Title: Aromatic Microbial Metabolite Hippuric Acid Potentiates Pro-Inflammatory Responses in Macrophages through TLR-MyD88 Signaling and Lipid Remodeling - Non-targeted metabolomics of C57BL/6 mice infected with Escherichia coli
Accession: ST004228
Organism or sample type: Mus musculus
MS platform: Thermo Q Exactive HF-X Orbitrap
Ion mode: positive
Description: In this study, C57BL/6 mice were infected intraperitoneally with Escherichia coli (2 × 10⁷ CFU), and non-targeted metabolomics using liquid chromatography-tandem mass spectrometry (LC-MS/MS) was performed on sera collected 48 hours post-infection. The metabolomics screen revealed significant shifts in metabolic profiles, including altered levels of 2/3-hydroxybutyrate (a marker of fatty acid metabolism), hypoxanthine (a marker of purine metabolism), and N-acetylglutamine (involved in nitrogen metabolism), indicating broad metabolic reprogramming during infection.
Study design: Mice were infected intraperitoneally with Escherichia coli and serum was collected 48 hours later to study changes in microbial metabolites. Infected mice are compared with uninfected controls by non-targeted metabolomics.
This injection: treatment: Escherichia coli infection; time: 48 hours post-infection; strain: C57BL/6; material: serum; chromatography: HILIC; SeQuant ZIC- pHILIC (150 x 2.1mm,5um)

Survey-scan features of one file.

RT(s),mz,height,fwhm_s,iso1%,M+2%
370,118.0899,2.3e6,9,-,-
370,204.1487,1.7e6,10,25,-
370,118.0915,1.0e6,6,-,-
370,204.1442,8.3e5,8,-,-
370,313.1764,5.7e5,66,-,-
370,132.0955,4.7e5,33,-,-
370,383.2181,3.4e5,19,-,-
371,204.1306,5.0e6,13,-,-
371,117.0914,5.9e5,26,-,-
371,163.0758,4.3e5,21,-,-
371,75.0555,3.4e5,18,-,-
372,202.1193,5.5e6,9,-,-
373,496.3407,2.8e6,6,-,-
373,132.1144,7.0e5,6,-,-
373,316.1759,6.6e5,14,-,-
374,137.0461,1.4e6,15,-,-
374,212.0897,9.6e5,11,-,-
374,186.1129,8.2e5,14,-,-
374,206.0453,4.8e5,16,-,-
374,226.1079,3.9e5,18,-,-
374,344.2285,3.4e5,34,-,-
374,292.1509,3.4e5,10,-,-
375,162.0765,1.5e6,20,-,-
375,84.0811,1.3e6,27,-,-
375,131.0900,6.6e5,23,-,-
375,107.0706,3.7e5,66,-,-
376,147.0768,5.6e6,29,-,-
377,132.1048,3.9e6,15,-,-
377,58.0654,7.5e5,23,-,-
377,132.1089,5.2e5,10,-,-
377,652.8654,3.6e5,20,-,-
377,115.0951,3.4e5,15,-,-
379,212.0896,1.3e6,20,-,-
379,142.1173,5.4e5,55,-,-
379,148.0608,3.8e5,10,-,-
379,262.1441,2.6e5,15,-,-
380,286.1057,3.9e5,14,-,-
380,102.1280,3.0e5,8,-,-
380,153.1319,2.8e5,9,-,-
381,496.3406,4.6e6,5,-,-
